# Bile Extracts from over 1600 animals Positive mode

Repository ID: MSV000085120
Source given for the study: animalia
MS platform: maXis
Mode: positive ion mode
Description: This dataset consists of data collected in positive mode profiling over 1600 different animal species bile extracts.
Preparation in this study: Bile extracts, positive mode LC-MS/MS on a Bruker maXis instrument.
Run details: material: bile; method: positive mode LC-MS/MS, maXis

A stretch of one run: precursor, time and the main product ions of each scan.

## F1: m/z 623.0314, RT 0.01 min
289.941 7; 331.954 11; 351.960 9; 393.971 23; 413.974 14; 415.973 15; 455.987 19; 457.985 7; 475.994 26; 477.990 37; 540.006 100; 541.010 11; 558.015 30; 623.032 82

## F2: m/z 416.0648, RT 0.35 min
104.108 17; 158.966 4; 198.977 6; 221.019 100; 222.023 5; 280.091 42

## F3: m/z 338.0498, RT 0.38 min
104.108 19; 184.976 5; 221.019 100; 222.020 3; 280.060 8; 280.098 26

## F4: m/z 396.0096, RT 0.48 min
104.110 16; 193.047 9; 198.975 9; 213.986 5; 221.020 100; 222.009 8; 222.025 10; 243.033 4; 280.093 33; 281.074 13; 290.095 5

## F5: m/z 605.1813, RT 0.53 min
104.106 17; 198.991 4; 220.983 7; 221.018 70; 226.956 4; 256.944 4; 263.069 5; 279.998 4; 280.091 100; 281.099 20; 282.091 4; 329.061 4; 343.137 4; 537.163 6

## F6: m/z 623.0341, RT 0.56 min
221.019 14; 280.093 43; 331.947 10; 351.964 12; 393.969 35; 413.977 17; 415.971 14; 455.979 15; 475.990 28; 477.989 45; 540.008 100; 541.008 10; 558.016 38; 623.031 84

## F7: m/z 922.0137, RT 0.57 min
104.107 9; 166.970 3; 221.015 20; 236.989 3; 280.052 7; 280.092 47; 281.063 3; 281.096 11; 296.051 6; 297.083 4; 301.131 5; 789.969 4; 922.007 100

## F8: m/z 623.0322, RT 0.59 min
221.019 24; 280.090 35; 331.955 12; 351.959 9; 393.971 20; 413.974 15; 415.973 19; 455.982 16; 475.993 29; 477.991 38; 540.009 88; 541.010 12; 558.017 37; 623.031 100

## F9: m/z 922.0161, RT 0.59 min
104.108 9; 221.023 25; 279.908 3; 280.091 43; 281.088 4; 296.075 8; 301.112 4; 323.989 3; 326.808 4; 678.023 3; 789.986 5; 922.018 100

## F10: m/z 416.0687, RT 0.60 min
104.090 6; 104.111 17; 178.076 6; 198.058 7; 198.974 6; 208.021 5; 220.967 6; 221.018 100; 222.019 6; 241.014 5; 280.093 29; 281.064 7; 292.087 5; 337.050 5

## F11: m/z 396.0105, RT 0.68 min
104.106 13; 140.070 6; 145.050 6; 184.960 6; 199.074 7; 200.035 6; 220.065 6; 221.017 100; 264.079 6; 280.092 55; 281.065 5; 338.151 5

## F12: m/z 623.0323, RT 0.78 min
331.951 9; 351.949 8; 353.956 7; 393.970 20; 395.966 6; 413.977 13; 415.973 14; 455.987 18; 475.992 24; 477.985 38; 540.006 100; 541.008 15; 558.014 32; 623.034 94

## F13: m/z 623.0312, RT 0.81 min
289.948 8; 331.955 15; 351.962 8; 393.971 25; 413.978 16; 415.971 15; 455.987 23; 457.984 7; 475.990 26; 477.987 40; 540.005 100; 541.013 14; 558.018 31; 623.029 100

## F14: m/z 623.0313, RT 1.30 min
289.940 6; 331.953 13; 351.959 7; 393.971 24; 413.979 14; 415.970 15; 455.989 23; 457.976 6; 475.993 23; 477.989 39; 540.006 100; 541.007 12; 558.018 33; 623.031 86

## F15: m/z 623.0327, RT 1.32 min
287.947 6; 289.942 7; 331.955 14; 351.961 10; 393.970 25; 413.977 17; 415.970 16; 455.986 20; 475.991 21; 477.987 34; 540.006 100; 541.004 11; 558.018 38; 623.033 99

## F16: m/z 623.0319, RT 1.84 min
289.944 7; 331.953 13; 351.963 9; 393.971 22; 413.978 15; 415.972 13; 455.986 21; 457.985 7; 475.991 23; 477.989 39; 540.006 100; 541.009 13; 558.019 28; 623.031 84

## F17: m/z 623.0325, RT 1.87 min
287.951 6; 289.943 8; 331.955 12; 351.960 10; 393.969 22; 413.978 15; 415.974 14; 455.986 21; 475.995 25; 477.989 38; 540.005 100; 541.007 11; 558.016 34; 623.031 86

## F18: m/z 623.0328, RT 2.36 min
289.945 8; 331.952 16; 351.958 11; 393.970 24; 413.972 16; 415.974 15; 455.986 21; 457.984 8; 475.992 23; 477.988 41; 540.006 100; 541.010 14; 558.017 35; 623.031 95

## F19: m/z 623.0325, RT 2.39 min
289.941 6; 331.952 13; 351.959 11; 393.970 24; 413.976 15; 415.975 16; 455.988 23; 457.982 8; 475.995 24; 477.989 36; 540.005 100; 541.009 12; 558.018 34; 623.032 87

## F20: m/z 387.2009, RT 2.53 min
95.088 6; 105.070 8; 107.085 5; 119.084 34; 123.115 4; 133.101 100; 134.105 12; 135.116 19; 141.020 5; 147.116 4; 175.146 65; 176.150 13; 191.142 3; 327.073 5

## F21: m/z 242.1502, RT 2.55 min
100.112 62; 101.111 5; 112.067 4; 114.073 5; 115.045 12; 126.061 4; 128.107 4; 140.091 4; 174.071 4; 196.147 28; 197.139 4; 214.127 5; 214.164 7; 242.150 100

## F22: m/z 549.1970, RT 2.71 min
195.102 5; 221.155 5; 227.029 5; 253.109 4; 269.134 8; 271.114 100; 272.117 16; 273.130 6; 283.102 6; 287.116 4; 301.069 33; 302.075 7; 371.162 7; 371.189 5

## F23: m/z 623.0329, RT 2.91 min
289.941 6; 331.954 15; 351.961 10; 393.968 21; 413.979 12; 415.972 16; 455.989 19; 457.978 6; 475.993 21; 477.988 36; 540.006 100; 541.006 10; 558.016 30; 623.032 98

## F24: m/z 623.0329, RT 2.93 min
289.945 10; 331.954 14; 351.963 10; 393.971 24; 413.977 14; 415.975 14; 455.986 19; 457.986 8; 475.992 25; 477.991 42; 540.006 100; 541.010 11; 558.017 33; 623.033 95

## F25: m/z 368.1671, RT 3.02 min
150.065 2; 159.052 2; 163.081 3; 165.056 2; 173.093 2; 210.114 2; 237.110 2; 292.149 3; 293.091 3; 293.137 13; 311.151 17; 318.148 2; 366.163 3; 368.167 100

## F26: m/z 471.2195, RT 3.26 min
295.187 100; 296.190 17; 471.218 11

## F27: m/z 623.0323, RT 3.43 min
289.941 7; 331.953 10; 351.957 10; 393.969 25; 413.976 14; 415.970 15; 455.985 20; 475.993 27; 477.990 41; 478.984 6; 540.008 90; 541.001 13; 558.018 32; 623.031 100

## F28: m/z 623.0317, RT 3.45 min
289.941 7; 331.952 10; 351.959 11; 393.968 21; 413.977 15; 415.974 12; 455.987 24; 457.981 5; 475.994 22; 477.988 38; 540.006 100; 541.012 12; 558.019 33; 623.032 92

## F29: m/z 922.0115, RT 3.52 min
211.167 3; 317.219 3; 335.237 10; 336.245 6; 460.181 3; 460.249 28; 461.248 8; 478.261 12; 479.231 3; 479.264 4; 496.275 5; 514.291 3; 789.975 3; 922.012 100

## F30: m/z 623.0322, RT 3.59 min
289.942 7; 331.954 12; 351.959 9; 393.970 23; 413.976 14; 415.971 14; 455.989 22; 457.985 6; 475.994 23; 477.989 38; 540.006 100; 541.009 10; 558.015 33; 623.032 98
